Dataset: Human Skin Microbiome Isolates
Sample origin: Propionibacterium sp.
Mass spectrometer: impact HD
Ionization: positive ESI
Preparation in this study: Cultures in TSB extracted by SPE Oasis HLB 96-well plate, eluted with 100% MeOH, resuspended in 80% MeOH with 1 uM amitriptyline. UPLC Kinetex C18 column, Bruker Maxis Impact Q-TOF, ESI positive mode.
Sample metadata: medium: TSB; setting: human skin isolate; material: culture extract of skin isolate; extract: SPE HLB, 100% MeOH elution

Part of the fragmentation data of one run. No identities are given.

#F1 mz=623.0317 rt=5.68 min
269.9224   5
287.9345   6
289.9299   9
331.9438   13
351.9496   8
353.9445   5
393.9637   24
413.9696   15
415.9655   14
455.9815   21
457.9782   6
475.9895   21
477.9837   38
540.0037   100
541.0065   8
558.0144   33
620.4418   5
623.0315   83

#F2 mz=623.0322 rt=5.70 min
269.9227   6
289.9308   6
331.9438   13
351.9503   10
353.9462   6
393.9632   27
395.9588   5
413.9704   16
415.9654   14
455.9816   22
457.9791   6
475.9888   24
477.9855   40
540.0035   100
541.0025   9
558.0151   33
620.4402   6
623.0317   80

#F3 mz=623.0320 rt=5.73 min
289.9298   8
290.9141   5
311.9352   5
331.9432   13
351.9505   8
353.9448   5
393.9629   25
413.9700   17
415.9664   15
455.9817   22
457.9787   8
475.9890   21
477.9860   40
540.0038   100
541.0060   10
558.0151   30
619.4399   5
623.0322   79

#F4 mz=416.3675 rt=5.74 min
88.0435   4
114.0627   15
115.0692   3
119.0578   5
132.0756   69
133.0787   10
150.0888   11
251.0299   9
283.2495   6
307.0949   3
311.2832   100
312.2839   23
313.2929   4
416.3667   16

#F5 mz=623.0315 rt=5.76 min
125.9648   5
289.9301   9
290.9159   5
329.9469   5
331.9437   12
333.9386   5
351.9507   9
393.9626   22
413.9700   14
415.9662   14
455.9815   20
457.9766   5
475.9898   25
477.9851   38
540.0039   100
541.0050   9
558.0139   32
623.0312   84

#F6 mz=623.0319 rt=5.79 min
289.9291   8
290.9136   6
331.9437   14
351.9498   10
353.9466   6
373.9567   5
393.9634   24
395.9584   4
413.9698   16
415.9653   14
455.9831   20
457.9778   7
475.9902   24
477.9858   40
540.0038   100
541.0052   8
558.0151   34
623.0315   90

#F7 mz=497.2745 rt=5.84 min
95.0538   5
197.1080   4
441.2130   30
442.2095   15
497.2727   100

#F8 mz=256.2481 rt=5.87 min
74.0264   3
88.0440   14
95.0534   3
100.0435   3
102.0613   16
116.0775   4
130.0962   3
144.1129   3
172.1460   4
256.2478   100

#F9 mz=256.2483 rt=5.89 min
88.0435   16
102.0610   9
114.0618   5
144.1136   6
256.2470   100

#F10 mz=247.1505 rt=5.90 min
98.0288   11
120.0533   34
121.0586   7
124.0597   100
125.0641   6
148.0610   26
153.0419   5
154.0511   13

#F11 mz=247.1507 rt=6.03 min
70.0305   6
98.0289   7
103.0246   6
107.0329   6
120.0534   35
124.0591   100
125.0639   8
148.0626   33
154.0500   15

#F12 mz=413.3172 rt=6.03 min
181.0642   4
311.2840   54
312.2882   9
413.3158   100

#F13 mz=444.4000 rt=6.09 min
64.9403   3
295.1342   4
311.2823   100
312.2859   21
325.2996   36
326.3018   9
444.4000   12

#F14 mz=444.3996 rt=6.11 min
123.0131   2
311.2831   100
312.2874   30
313.2877   3
325.2988   13
326.3062   5
444.3996   8

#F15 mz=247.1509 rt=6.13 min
83.0281   5
98.0286   4
103.0236   8
107.0294   7
120.0530   10
124.0596   100
137.0452   5
148.0614   29
154.0513   14
165.0920   6

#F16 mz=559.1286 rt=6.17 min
311.2833   6
559.1267   100

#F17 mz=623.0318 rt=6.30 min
289.9299   9
290.9138   6
311.9359   6
331.9429   16
333.9384   6
351.9507   11
373.9555   7
393.9633   23
413.9704   15
415.9663   15
455.9835   21
457.9777   7
475.9879   22
477.9839   41
540.0034   100
541.0060   10
558.0149   32
623.0314   85

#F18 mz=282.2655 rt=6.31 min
74.0243   46
83.0527   56
88.0433   100
97.0697   41
100.0439   44
102.0617   68
135.0905   42

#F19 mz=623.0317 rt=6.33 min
269.9206   5
289.9298   9
291.9247   5
331.9434   14
351.9505   8
353.9456   6
393.9635   23
395.9597   6
413.9703   14
415.9667   15
455.9825   20
457.9769   6
475.9892   21
477.9853   38
540.0043   100
541.0072   9
558.0147   31
623.0318   88

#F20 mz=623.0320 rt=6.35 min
125.9646   6
287.9339   6
289.9299   10
290.9150   5
331.9422   15
351.9514   11
353.9453   5
393.9623   24
413.9699   17
415.9661   15
455.9824   21
457.9778   7
475.9889   24
477.9849   38
540.0040   100
541.0079   10
558.0162   38
623.0314   91

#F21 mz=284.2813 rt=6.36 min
69.0340   3
88.0421   4
97.0710   5
102.0601   10
130.0954   4
284.2814   100

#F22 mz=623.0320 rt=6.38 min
125.9641   5
269.9221   5
289.9308   7
290.9155   6
331.9432   13
351.9505   9
393.9634   26
395.9570   5
413.9699   13
415.9666   13
455.9831   23
457.9779   7
475.9898   20
477.9848   41
540.0033   100
541.0067   12
558.0150   33
623.0308   89

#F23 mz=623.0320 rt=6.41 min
125.9645   6
269.9229   6
287.9355   5
289.9319   8
331.9441   15
351.9510   12
353.9460   6
373.9530   6
393.9637   24
413.9705   16
415.9667   17
455.9834   21
475.9901   28
477.9850   43
540.0040   100
541.0057   10
558.0142   34
623.0320   87

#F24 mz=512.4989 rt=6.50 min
88.0446   7
90.9450   5
107.9422   5
135.0556   5
256.2481   100
257.2492   11
274.2633   6
283.2486   61
284.2537   14
311.2782   5
512.4997   42

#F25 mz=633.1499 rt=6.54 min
184.8678   3
357.0518   3
574.4868   3
631.4476   5
633.1500   100

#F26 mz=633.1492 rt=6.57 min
193.0651   2
223.0453   2
300.0480   2
301.0464   3
357.0605   2
385.1665   2
631.4398   2
631.4754   2
633.1502   100

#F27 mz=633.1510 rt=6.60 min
167.0323   3
181.0622   3
184.8695   5
284.9955   5
299.0432   3
301.0487   3
329.2338   6
356.0620   4
357.0600   4
631.4540   7
633.1486   100

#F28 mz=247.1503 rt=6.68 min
98.0287   4
103.0228   3
107.0296   5
120.0518   4
124.0593   100
125.0646   4
148.0619   22
149.0614   3
154.0519   10
165.0898   9

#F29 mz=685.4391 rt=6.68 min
197.0582   2
297.2674   5
311.2801   3
437.1812   2
519.2521   3
682.6320   4
683.4375   3
685.4359   100

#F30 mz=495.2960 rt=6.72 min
123.0116   3
184.8639   4
193.0637   4
209.0654   4
221.0944   3
407.1938   3
437.2073   3
441.2074   3
493.2977   3
495.2965   100
